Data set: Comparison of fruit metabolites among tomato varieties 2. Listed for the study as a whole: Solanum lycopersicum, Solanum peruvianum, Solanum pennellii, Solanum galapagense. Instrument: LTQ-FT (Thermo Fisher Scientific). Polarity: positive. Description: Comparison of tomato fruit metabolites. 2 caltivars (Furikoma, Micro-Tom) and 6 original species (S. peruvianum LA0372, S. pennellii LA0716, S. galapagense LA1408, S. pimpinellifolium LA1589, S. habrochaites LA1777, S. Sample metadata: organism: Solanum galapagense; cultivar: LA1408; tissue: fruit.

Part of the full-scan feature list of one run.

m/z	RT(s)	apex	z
1119.688	2330	1.0e4	-
843.459	2330	8.8e3	-
198.185	2332	8.4e3	-
376.050	2332	6.9e3	-
380.044	2332	5.8e3	-
810.384	2333	1.2e4	-
266.233	2335	2.9e4	-
142.098	2335	2.0e4	-
607.266	2335	1.3e4	-
1118.687	2335	1.0e4	-
1139.613	2335	9.4e3	-
379.039	2336	8.3e4	-
235.183	2336	4.2e4	-
382.030	2336	1.4e4	-
235.179	2339	6.3e4	-
783.556	2339	3.1e4	-
818.918	2341	1.3e4	-
271.189	2341	9.4e3	-
783.607	2344	9.3e3	-
784.558	2346	7.7e3	-
235.124	2346	6.0e3	-
1125.690	2347	1.6e4	-
541.616	2347	1.3e4	-
781.526	2347	7.7e3	-
611.278	2347	6.2e3	-
381.036	2349	2.3e4	-
800.584	2349	9.4e3	-
782.506	2349	6.9e3	-
311.219	2350	1.9e4	-
917.484	2352	1.8e4	-
143.118	2352	9.5e3	-
609.313	2352	7.6e3	-
235.185	2352	6.1e3	-
433.254	2354	4.0e4	1
266.233	2354	3.0e4	-
541.283	2354	2.6e4	-
309.207	2354	2.3e4	-
382.030	2354	1.4e4	-
471.215	2354	1.2e4	-
780.574	2354	9.4e3	-
450.286	2355	3.3e4	-
249.206	2355	2.7e4	-
1041.537	2355	2.2e4	-
450.279	2355	9.7e3	-
540.622	2355	9.0e3	-
380.042	2357	9.0e3	-
1120.737	2357	8.7e3	-
142.098	2358	2.4e4	-
609.240	2358	8.3e3	-
377.042	2360	8.4e4	-
359.756	2360	1.3e4	-
810.436	2360	1.2e4	-
610.297	2360	1.1e4	-
812.423	2360	9.8e3	-
309.998	2363	2.3e4	-
810.885	2363	1.5e4	-
811.402	2363	1.4e4	-
540.933	2363	8.4e3	-
380.042	2365	9.2e3	-
758.588	2366	3.2e4	-
786.597	2366	1.0e4	-
818.416	2368	1.5e4	-
673.483	2368	1.4e4	-
239.212	2368	1.0e4	-
266.233	2370	3.4e4	-
760.561	2370	8.2e3	-
772.587	2370	8.0e3	-
540.604	2371	1.5e4	3
1118.684	2371	1.0e4	-
834.526	2371	8.7e3	-
347.096	2373	2.3e4	-
800.584	2373	1.3e4	-
818.918	2373	1.0e4	-
784.605	2373	8.4e3	-
311.222	2374	2.9e4	-
346.090	2376	4.0e4	-
810.384	2376	1.2e4	-
378.046	2376	1.0e4	-
142.098	2377	2.0e4	-
1141.663	2377	1.4e4	-
328.249	2377	1.2e4	-
780.517	2377	7.0e3	-
277.217	2378	6.9e4	-
1128.618	2378	3.2e4	1
450.286	2380	1.8e4	-
433.260	2381	8.2e4	-
952.595	2381	1.6e4	-
266.233	2383	3.1e4	-
1041.536	2383	1.9e4	-
433.254	2383	1.5e4	-
818.416	2383	1.2e4	-
782.587	2384	3.9e4	-
249.206	2384	3.0e4	-
381.036	2384	2.7e4	-
309.998	2384	2.0e4	-
522.285	2384	1.7e4	-
810.436	2386	1.0e4	2
379.044	2386	7.9e3	-
810.378	2387	1.8e4	-
253.086	2387	1.2e4	-
610.212	2389	8.6e3	-
469.348	2390	1.4e4	-
781.542	2390	1.1e4	-
782.505	2390	1.0e4	-
782.621	2390	7.8e3	-
455.289	2395	2.2e4	-
454.304	2395	2.0e4	-
1139.619	2398	8.1e3	-
312.225	2399	4.8e4	-
764.511	2399	3.6e4	1
783.555	2399	3.0e4	-
309.998	2401	1.9e4	-
311.219	2402	5.9e4	-
293.212	2402	3.1e4	-
919.499	2402	2.4e4	-
378.046	2402	1.3e4	-
760.579	2404	5.2e4	-
352.249	2404	2.4e4	-
142.098	2404	2.0e4	-
382.030	2404	1.8e4	-
800.584	2404	1.3e4	-
810.939	2404	1.1e4	-
781.540	2404	8.0e3	-
810.885	2407	1.3e4	-
249.206	2409	2.5e4	-
540.939	2409	1.4e4	-
607.267	2409	1.2e4	-
818.416	2409	1.1e4	-
376.023	2409	6.5e3	-
1118.688	2409	6.3e3	-
253.086	2410	1.0e4	-
327.272	2410	8.2e3	-
783.591	2412	1.7e4	-
611.276	2412	6.0e3	-
309.998	2415	1.6e4	-
1495.770	2415	1.1e4	-
143.118	2415	7.8e3	-
758.508	2415	7.4e3	-
760.561	2417	8.4e3	-
237.188	2417	6.8e3	-
784.574	2418	4.7e4	-
782.588	2418	3.9e4	-
198.185	2418	1.0e4	-
1123.644	2418	8.4e3	-
780.518	2418	6.7e3	-
249.206	2420	2.8e4	-
470.358	2420	1.4e4	-
480.303	2420	1.2e4	-
541.614	2420	9.2e3	-
480.310	2421	5.8e4	-
783.556	2423	3.0e4	-
236.184	2425	7.4e4	-
381.036	2425	2.2e4	-
308.001	2425	2.2e4	-
142.098	2425	1.8e4	-
540.604	2425	1.6e4	-
382.030	2425	1.5e4	-
461.400	2430	8.9e3	-
339.346	2431	1.9e4	-
818.917	2431	1.1e4	-
380.042	2431	9.7e3	-
800.583	2433	9.8e3	-
811.440	2433	6.3e3	-
311.996	2433	5.2e3	-
759.557	2434	3.0e4	1
540.604	2434	1.8e4	3
610.298	2436	1.0e4	-
236.177	2436	5.3e3	-
540.948	2438	9.3e4	-
236.184	2438	8.6e4	-
382.030	2438	1.8e4	-
273.076	2438	1.7e4	-
758.600	2438	1.3e4	1
239.212	2438	1.0e4	-
377.042	2439	9.0e4	-
541.617	2439	1.2e4	-
1101.661	2439	9.9e3	-
266.233	2441	3.4e4	-
380.042	2442	1.0e4	-
378.020	2442	7.4e3	-
381.036	2444	2.8e4	-
249.206	2444	2.6e4	-
308.001	2444	1.9e4	-
469.348	2444	1.1e4	-
1118.688	2444	9.3e3	-
379.043	2444	8.7e3	-
1139.615	2444	7.5e3	-
810.436	2445	1.5e4	-
1120.735	2445	1.4e4	-
1123.643	2445	1.3e4	-
470.358	2445	1.2e4	-
377.046	2445	8.4e3	-
782.552	2447	6.5e4	-
761.582	2447	1.5e4	-
810.381	2447	1.4e4	-
814.563	2448	1.3e4	-
499.328	2453	2.6e4	-
376.023	2453	8.0e3	-
517.339	2454	6.6e4	1
534.366	2454	2.5e4	-
308.001	2454	2.2e4	-
782.505	2454	6.2e3	-
235.176	2456	7.4e3	-
369.264	2458	1.8e4	-
785.576	2458	1.3e4	-
772.590	2458	1.1e4	-
758.508	2458	7.0e3	-
328.246	2461	1.5e4	-
780.538	2461	1.2e4	-
810.937	2461	1.1e4	-
784.605	2461	9.1e3	-
783.607	2464	7.9e3	-
611.277	2465	8.3e3	-
919.499	2467	9.9e4	1
328.249	2467	7.7e4	-
311.219	2467	2.9e4	-
266.233	2467	2.9e4	-
309.998	2467	2.1e4	-
349.178	2467	1.9e4	-
1139.619	2467	6.7e3	-
342.264	2469	1.4e4	-
333.204	2469	1.3e4	-
810.886	2469	1.3e4	2
253.086	2469	1.0e4	-
609.310	2469	8.8e3	-
814.562	2472	1.2e4	-
811.401	2472	1.1e4	-
480.310	2473	5.8e4	1
469.355	2473	4.9e4	-
480.301	2473	1.2e4	-
239.212	2473	1.1e4	-
339.346	2475	4.7e4	-
759.557	2475	2.7e4	-
308.001	2475	2.1e4	-
772.587	2475	1.3e4	-
379.043	2475	7.6e3	-
726.362	2478	1.3e4	-
812.422	2478	1.0e4	-
377.046	2478	7.5e3	-
541.273	2478	6.8e3	-
293.211	2481	5.6e4	-
381.036	2481	2.6e4	-
540.604	2481	1.7e4	-
1101.658	2481	8.0e3	-
610.303	2481	7.3e3	-
338.339	2482	3.6e4	1
266.233	2484	2.7e4	-
833.522	2484	1.5e4	-
249.206	2485	2.4e4	-
673.482	2487	1.9e4	-
811.403	2487	1.7e4	-
610.296	2487	1.4e4	-
376.050	2487	6.7e3	-
309.998	2490	2.0e4	-
1124.647	2490	6.1e3	-
142.098	2492	1.6e4	-
541.616	2492	1.5e4	-
1118.687	2492	1.3e4	-
496.340	2493	1.2e4	-
810.385	2495	1.9e4	-
309.998	2496	2.3e4	-
382.030	2496	1.7e4	-
818.415	2496	1.6e4	-
810.937	2496	9.9e3	-
726.361	2496	7.9e3	-
379.044	2498	8.3e3	-
308.001	2499	2.1e4	-
253.086	2499	1.1e4	-
609.309	2499	8.9e3	-
783.606	2499	7.8e3	-
339.346	2501	5.1e4	-
309.998	2502	2.1e4	-
540.604	2502	1.9e4	3
611.276	2502	7.9e3	-
377.046	2502	7.4e3	-
249.206	2506	2.5e4	-
772.591	2506	1.1e4	-
266.233	2507	2.7e4	-
539.628	2507	9.9e3	-
609.241	2507	8.2e3	-
327.272	2509	8.4e3	-
760.562	2509	7.0e3	-
339.346	2510	4.7e4	-
308.001	2510	1.8e4	-
469.348	2510	8.7e3	-
783.556	2512	2.6e4	-
249.206	2512	2.1e4	-
609.312	2512	8.0e3	-
279.232	2513	5.4e4	1
759.604	2513	8.0e3	-
378.020	2515	8.5e3	-
557.467	2516	1.6e4	-
1366.863	2516	9.1e3	-
279.232	2518	9.9e4	1
557.448	2518	3.9e4	1
927.668	2518	1.6e4	1
782.588	2519	3.0e4	-
539.620	2519	1.3e4	-
810.883	2519	1.2e4	-
235.175	2519	6.6e3	-
249.206	2521	2.3e4	-
759.592	2521	1.4e4	-
235.184	2521	1.2e4	-
785.574	2521	9.8e3	-
142.098	2522	1.1e4	-
280.236	2522	9.2e3	-
382.030	2524	2.1e4	-
1124.645	2524	8.7e3	-
309.998	2525	2.2e4	-
810.382	2525	1.4e4	-
540.621	2527	9.5e3	-
783.605	2530	6.6e3	-
541.617	2532	8.5e3	-
810.449	2532	7.3e3	-
309.998	2535	2.1e4	-
469.348	2535	1.5e4	-
568.429	2535	1.4e4	-
333.205	2535	1.3e4	-
812.426	2535	1.3e4	-
919.475	2535	8.2e3	-
1119.689	2535	5.9e3	-
919.500	2536	6.1e4	1
295.227	2536	4.7e4	-
328.249	2536	4.0e4	-
311.219	2536	2.3e4	-
607.267	2536	1.6e4	-
784.605	2536	1.1e4	-
339.346	2538	1.9e4	-
142.098	2538	1.4e4	-
381.036	2540	2.7e4	-
345.283	2540	1.2e4	-
380.028	2541	3.2e4	1
308.001	2541	2.7e4	-
1101.660	2541	7.4e3	-
249.206	2543	2.4e4	-
810.885	2543	1.1e4	-
811.402	2545	1.3e4	-
761.582	2545	9.8e3	-
239.212	2548	9.7e3	-
327.272	2549	8.9e3	-
338.346	2549	5.3e3	-
308.001	2551	2.4e4	-
592.450	2551	1.9e4	-
551.427	2551	1.6e4	-
610.299	2551	1.1e4	-
541.615	2551	9.8e3	-
309.998	2553	2.2e4	-
273.076	2553	1.4e4	-
540.939	2554	1.7e4	-
789.551	2554	1.3e4	-
726.362	2554	1.0e4	-
1118.684	2554	8.7e3	-
1124.651	2554	7.6e3	-
236.187	2554	7.1e3	-
540.956	2554	7.0e3	-
810.952	2554	5.0e3	-
812.423	2556	1.0e4	-
541.273	2556	7.3e3	-
1103.707	2558	1.5e4	-
782.588	2559	2.3e4	1
540.604	2559	1.2e4	-
142.098	2559	1.1e4	-
810.938	2562	8.8e3	-
377.046	2562	8.3e3	-
311.995	2562	7.8e3	-
236.186	2562	6.8e3	-
540.604	2566	1.6e4	-
470.358	2566	1.4e4	-
380.042	2566	1.1e4	-
378.020	2566	6.5e3	-
759.592	2567	1.2e4	-
235.175	2567	9.8e3	-
611.278	2567	7.9e3	-
249.207	2570	1.7e4	-
540.624	2573	6.8e3	-
559.459	2575	5.4e4	1
788.549	2575	2.4e4	-
991.676	2575	2.0e4	-
772.589	2575	1.5e4	-
308.001	2576	2.2e4	-
309.998	2576	2.0e4	-
759.558	2576	1.9e4	-
1104.620	2578	4.1e4	1
785.574	2581	1.0e4	-
382.030	2585	1.8e4	-
379.044	2587	8.8e3	-
376.050	2587	6.1e3	-
295.227	2588	4.0e4	-
609.240	2590	8.9e3	-
308.001	2592	2.5e4	-
818.416	2592	1.4e4	-
142.098	2592	1.3e4	-
469.348	2592	1.1e4	-
379.039	2593	9.3e4	1
236.184	2593	8.9e4	-
1119.733	2593	3.2e4	1
266.233	2593	2.4e4	-
273.076	2593	1.4e4	-
378.020	2595	8.0e3	-
1119.689	2595	8.0e3	-
